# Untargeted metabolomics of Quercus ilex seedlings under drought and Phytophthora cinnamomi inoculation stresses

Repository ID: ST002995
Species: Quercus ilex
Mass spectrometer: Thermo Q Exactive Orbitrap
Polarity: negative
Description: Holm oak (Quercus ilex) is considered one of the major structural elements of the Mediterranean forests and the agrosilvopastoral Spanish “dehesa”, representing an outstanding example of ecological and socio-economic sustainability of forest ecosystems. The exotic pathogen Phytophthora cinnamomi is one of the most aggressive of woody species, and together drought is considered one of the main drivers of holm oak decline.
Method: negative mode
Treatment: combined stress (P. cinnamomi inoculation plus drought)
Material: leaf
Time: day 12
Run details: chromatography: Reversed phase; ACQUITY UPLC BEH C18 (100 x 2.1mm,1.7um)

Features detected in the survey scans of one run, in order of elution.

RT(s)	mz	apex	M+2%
613	116.921	8.1e5	-
613	542.250	9.1e5	-
613	365.140	6.3e5	-
614	131.944	2.1e6	-
614	478.390	1.5e6	-
614	997.517	4.5e5	-
615	379.156	1.6e6	-
615	447.143	5.8e5	-
616	723.381	4.2e6	10
616	471.348	1.0e6	-
616	791.368	9.9e5	-
616	539.335	6.8e5	-
616	517.353	5.4e5	-
616	859.356	4.4e5	-
617	695.287	1.6e6	-
617	277.217	5.7e5	-
617	607.322	4.5e5	-
617	299.259	4.2e6	-
617	553.263	2.1e6	-
617	132.942	6.2e5	-
618	899.464	6.7e5	-
618	367.246	6.5e5	-
618	761.390	5.6e5	-
619	113.025	7.7e5	-
619	469.280	5.3e5	-
620	113.556	6.4e5	-
620	112.419	6.2e5	-
621	723.380	3.0e6	-
621	564.330	2.7e6	-
621	98.939	1.2e6	-
622	131.944	2.0e6	-
623	519.369	1.7e6	-
623	587.356	1.2e6	-
625	112.991	2.2e6	-
625	629.315	1.2e6	-
625	883.469	6.3e5	-
626	175.025	7.0e5	-
626	699.380	3.3e6	-
626	564.331	3.1e6	-
627	476.278	2.3e6	-
627	78.959	1.5e6	-
627	229.025	6.3e5	-
628	577.268	3.0e6	-
628	661.261	5.5e5	-
628	645.256	4.4e5	-
629	102.932	1.1e6	-
629	767.422	6.6e5	-
629	277.184	5.8e5	-
629	113.026	5.3e5	-
630	431.220	7.8e5	-
631	487.291	7.7e5	-
631	461.159	2.3e6	-
631	505.302	2.0e6	-
631	767.368	1.6e6	-
631	725.396	8.9e5	-
631	519.369	7.9e5	-
631	597.134	5.7e5	-
631	587.356	5.3e5	-
631	328.183	5.1e5	-
632	377.161	1.2e6	-
632	394.175	1.2e6	-
633	529.146	1.1e6	-
634	271.228	6.0e5	-
635	112.982	3.1e6	-
635	112.989	2.3e6	-
635	577.268	2.2e6	-
635	462.163	5.6e5	-
636	379.156	1.3e6	-
636	431.220	9.7e5	-
636	725.396	6.6e5	-
636	447.143	5.3e5	-
637	519.369	1.1e6	-
637	478.294	7.7e5	-
638	452.278	1.8e6	-
638	279.163	6.2e5	-
639	501.359	3.8e6	-
639	593.273	2.1e6	-
639	591.328	2.1e6	-
639	503.375	6.4e5	-
639	563.343	3.2e6	-
639	99.926	1.1e6	-
639	631.331	6.7e5	-
640	112.982	3.0e6	-
640	131.944	2.1e6	-
640	537.328	1.8e6	-
641	566.346	4.1e6	-
641	463.291	8.9e5	-
641	113.557	6.5e5	-
643	271.228	1.2e6	-
643	421.188	8.6e5	-
643	505.257	6.8e5	-
643	523.340	1.7e6	-
643	112.418	6.5e5	-
644	563.343	1.9e6	-
644	455.353	1.3e6	-
644	113.557	6.2e5	-
648	421.226	2.0e6	-
648	339.200	4.1e6	5
648	433.236	5.0e5	-
648	407.187	4.6e5	-
649	397.226	3.5e6	-
649	78.959	1.6e6	-
649	465.214	4.9e5	-
652	78.959	1.6e6	-
653	266.919	1.2e6	-
654	441.253	1.6e6	-
655	306.919	6.7e5	-
655	595.289	6.1e5	-
655	291.200	4.5e5	-
656	455.250	1.5e6	-
656	433.236	6.9e5	-
657	112.982	2.2e6	-
658	485.279	8.7e5	-
660	144.923	3.4e6	-
660	403.264	6.2e5	-
661	469.266	8.8e5	-
661	529.305	5.2e5	-
663	669.579	2.4e6	-
663	737.566	2.1e6	-
663	328.903	8.0e5	-
664	327.180	7.0e5	-
664	355.158	5.7e5	-
667	131.944	1.7e6	-
667	78.959	1.6e6	-
667	459.327	1.5e6	-
667	99.926	1.0e6	-
667	549.244	8.0e5	-
668	113.558	4.4e5	-
670	361.167	9.4e5	-
670	396.891	5.9e5	-
671	112.982	2.3e6	-
674	507.272	7.0e5	-
676	391.288	3.3e6	-
678	589.901	5.1e5	-
679	78.959	1.7e6	-
679	459.327	9.2e5	-
681	549.244	7.0e5	-
682	112.982	2.2e6	-
683	453.926	7.6e5	-
683	353.215	1.1e6	-
684	555.284	1.4e6	-
685	854.831	6.7e5	-
685	498.916	5.9e5	-
686	505.333	1.4e6	-
686	573.319	1.2e6	-
687	656.885	2.1e6	-
687	483.273	2.6e6	5
687	551.260	4.4e5	-
692	459.327	7.9e5	-
692	505.332	6.4e5	-
697	449.312	1.2e6	-
699	555.284	1.9e6	-
700	78.959	2.0e6	-
701	113.556	6.6e5	-
701	112.419	6.6e5	-
701	571.288	1.7e6	-
702	379.922	6.9e5	-
703	430.928	8.6e5	-
703	478.294	5.5e5	-
704	786.843	9.4e5	-
704	521.913	6.0e5	-
704	407.187	5.1e5	-
705	724.872	1.3e6	-
705	860.848	4.4e5	-
706	337.205	2.0e6	-
706	483.273	1.7e6	-
707	718.855	1.7e6	-
708	588.897	3.8e6	-
708	582.880	3.3e6	-
709	318.952	4.7e5	-
711	131.944	1.5e6	-
711	792.860	7.2e5	-
714	650.868	2.3e6	-
714	362.941	2.1e6	-
714	653.584	1.0e6	-
714	721.571	9.8e5	-
714	739.529	6.4e5	-
715	367.231	5.0e5	-
716	383.353	5.9e5	-
717	566.903	5.0e5	-
719	491.359	4.3e6	7
719	559.346	1.2e6	-
721	577.276	7.3e5	-
723	447.909	5.3e5	-
723	113.557	4.7e5	-
723	112.419	4.5e5	-
728	381.231	9.9e5	-
729	112.982	2.2e6	-
730	473.400	3.0e6	-
730	587.393	1.0e6	-
736	78.959	2.9e6	-
736	115.921	3.8e6	-
737	515.896	4.9e5	-
740	425.258	4.9e5	-
740	115.921	3.7e6	-
743	317.951	1.3e6	-
743	385.939	9.3e5	-
744	294.953	1.9e6	-
745	662.853	4.5e5	-
747	746.803	9.6e5	-
